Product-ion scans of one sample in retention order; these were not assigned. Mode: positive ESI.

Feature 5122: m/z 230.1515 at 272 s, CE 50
{"ions": [[70.0650, 100], [71.0683, 51]]}

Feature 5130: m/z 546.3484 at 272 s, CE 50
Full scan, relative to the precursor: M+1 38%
{"ions": [[70.0650, 100], [91.9710, 46], [164.0428, 38], [246.8020, 43]]}

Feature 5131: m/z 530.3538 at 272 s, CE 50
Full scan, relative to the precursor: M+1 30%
{"ions": [[68.0538, 37], [70.0648, 48], [86.0965, 100], [126.0865, 38], [488.9588, 38]]}

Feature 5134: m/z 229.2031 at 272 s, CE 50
{"ions": [[70.0650, 100]]}

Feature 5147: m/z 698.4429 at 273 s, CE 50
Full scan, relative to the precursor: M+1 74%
{"ions": [[102.1268, 79], [155.0818, 100], [164.9473, 85], [385.2679, 83]]}

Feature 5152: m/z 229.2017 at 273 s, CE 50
{"ions": [[70.0650, 100]]}

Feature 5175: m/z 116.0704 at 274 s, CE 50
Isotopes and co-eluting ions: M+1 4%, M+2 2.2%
{"ions": [[70.0650, 100], [116.0705, 18]]}

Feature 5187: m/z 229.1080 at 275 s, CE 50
{"ions": [[70.0650, 100]]}

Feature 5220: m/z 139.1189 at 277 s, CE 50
{"ions": [[44.0488, 7], [47.0531, 13], [68.6419, 8], [74.6841, 8], [92.1101, 100]]}

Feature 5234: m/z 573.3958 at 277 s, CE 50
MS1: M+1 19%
{"ions": [[134.9411, 97], [200.7814, 97], [235.2876, 100], [237.1693, 93]]}

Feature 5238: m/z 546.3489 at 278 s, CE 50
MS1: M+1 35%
{"ions": [[66.9972, 43], [70.0651, 100], [249.0997, 39], [501.1541, 37]]}

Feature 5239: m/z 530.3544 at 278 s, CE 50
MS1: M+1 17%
{"ions": [[65.7563, 11], [68.1385, 12], [70.0650, 33], [72.0804, 12], [86.0965, 37], [99.4095, 11], [228.4246, 100], [297.5985, 11], [338.4655, 13]]}

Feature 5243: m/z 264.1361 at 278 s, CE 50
{"ions": [[70.0650, 100], [71.0683, 37]]}

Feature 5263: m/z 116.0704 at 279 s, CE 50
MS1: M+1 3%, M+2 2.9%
{"ions": [[70.0650, 100], [116.0704, 19]]}

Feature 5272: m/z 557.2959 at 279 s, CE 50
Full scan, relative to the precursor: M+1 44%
{"ions": [[60.5957, 9], [70.0650, 17], [72.3995, 8], [84.7353, 8], [90.6482, 8], [177.5269, 9], [228.4035, 100], [228.4364, 65]]}

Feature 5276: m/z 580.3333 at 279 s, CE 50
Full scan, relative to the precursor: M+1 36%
{"ions": [[70.0650, 100], [333.8897, 56], [394.3025, 55], [419.7350, 53]]}

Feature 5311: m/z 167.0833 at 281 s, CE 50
{"ions": [[104.0574, 14], [120.0808, 15], [121.0842, 100]]}

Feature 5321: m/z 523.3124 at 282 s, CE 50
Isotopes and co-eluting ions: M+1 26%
{"ions": [[86.0965, 14], [92.8600, 12], [120.0806, 29], [207.7504, 11], [216.6491, 11], [228.4079, 100], [228.4391, 23]]}

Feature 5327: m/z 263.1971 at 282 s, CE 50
{"ions": [[70.0650, 100]]}

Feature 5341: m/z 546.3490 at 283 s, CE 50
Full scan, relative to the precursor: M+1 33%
{"ions": [[70.0648, 100], [189.0597, 24], [190.9008, 20], [508.9502, 26]]}

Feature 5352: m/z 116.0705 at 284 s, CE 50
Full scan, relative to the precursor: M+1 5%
{"ions": [[70.0650, 100], [116.0705, 18]]}

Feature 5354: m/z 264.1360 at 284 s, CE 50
{"ions": [[70.0650, 100], [71.0683, 38]]}

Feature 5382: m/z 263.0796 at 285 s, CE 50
{"ions": [[70.0650, 100]]}

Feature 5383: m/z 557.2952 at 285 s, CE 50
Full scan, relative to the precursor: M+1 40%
{"ions": [[60.8742, 36], [70.0651, 45], [94.3094, 33], [103.3066, 38], [195.1614, 38], [228.4155, 100]]}

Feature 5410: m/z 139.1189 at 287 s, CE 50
{"ions": [[43.9688, 6], [46.0642, 9], [47.0532, 17], [92.1101, 100]]}

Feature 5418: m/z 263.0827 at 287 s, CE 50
{"ions": [[70.0650, 100]]}

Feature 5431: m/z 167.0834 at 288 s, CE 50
{"ions": [[104.0574, 16], [120.0806, 15], [121.0842, 100]]}

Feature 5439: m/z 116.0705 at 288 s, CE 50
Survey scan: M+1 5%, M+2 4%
{"ions": [[70.0650, 100], [116.0705, 18]]}

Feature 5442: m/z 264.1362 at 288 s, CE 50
{"ions": [[70.0650, 100], [71.0683, 36]]}

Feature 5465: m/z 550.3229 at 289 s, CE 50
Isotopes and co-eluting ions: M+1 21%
{"ions": [[70.0651, 35], [89.5657, 13], [175.0081, 26], [200.4676, 13], [228.4012, 100], [228.4335, 99]]}

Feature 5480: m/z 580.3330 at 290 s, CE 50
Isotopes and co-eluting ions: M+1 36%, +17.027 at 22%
{"ions": [[70.0650, 100], [119.0330, 46], [242.9744, 48], [431.8210, 59]]}

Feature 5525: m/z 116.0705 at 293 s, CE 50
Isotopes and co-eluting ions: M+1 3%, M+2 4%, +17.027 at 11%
{"ions": [[70.0650, 100], [116.0705, 19]]}

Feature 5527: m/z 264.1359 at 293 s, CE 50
{"ions": [[70.0650, 100], [71.0683, 37]]}

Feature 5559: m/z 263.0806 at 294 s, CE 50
{"ions": [[70.0650, 100]]}

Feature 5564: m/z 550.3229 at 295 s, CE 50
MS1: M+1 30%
{"ions": [[70.0654, 52], [78.1882, 12], [91.0534, 12], [95.3271, 12], [136.7752, 13], [228.4235, 100], [264.4424, 15], [404.6141, 13]]}

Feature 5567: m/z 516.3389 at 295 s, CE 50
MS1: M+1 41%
{"ions": [[70.0654, 100], [91.9939, 35], [238.2319, 35], [346.1382, 32]]}

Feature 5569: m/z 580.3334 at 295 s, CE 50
{"ions": [[66.2137, 17], [70.0651, 44], [70.2098, 17], [144.1569, 16], [164.6723, 19], [180.0534, 19], [228.3788, 17], [228.4305, 100], [274.5297, 16]]}

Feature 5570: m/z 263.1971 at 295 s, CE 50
{"ions": [[70.0650, 100]]}

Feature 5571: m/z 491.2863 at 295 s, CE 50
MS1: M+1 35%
{"ions": [[53.5614, 13], [70.0650, 31], [136.0754, 15], [228.4242, 100], [277.4250, 14]]}

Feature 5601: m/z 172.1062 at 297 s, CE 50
{"ions": [[109.0745, 18], [126.1009, 100]]}

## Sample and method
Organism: Escherichia coli
Mass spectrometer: Thermo Orbitrap Exploris 240
This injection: material: culture supernatant; strain: clinical isolate; treatment: untreated growth control; time: 2 h; sample source: E coli bacteria medium supernatant; timepoint: 2h
Project: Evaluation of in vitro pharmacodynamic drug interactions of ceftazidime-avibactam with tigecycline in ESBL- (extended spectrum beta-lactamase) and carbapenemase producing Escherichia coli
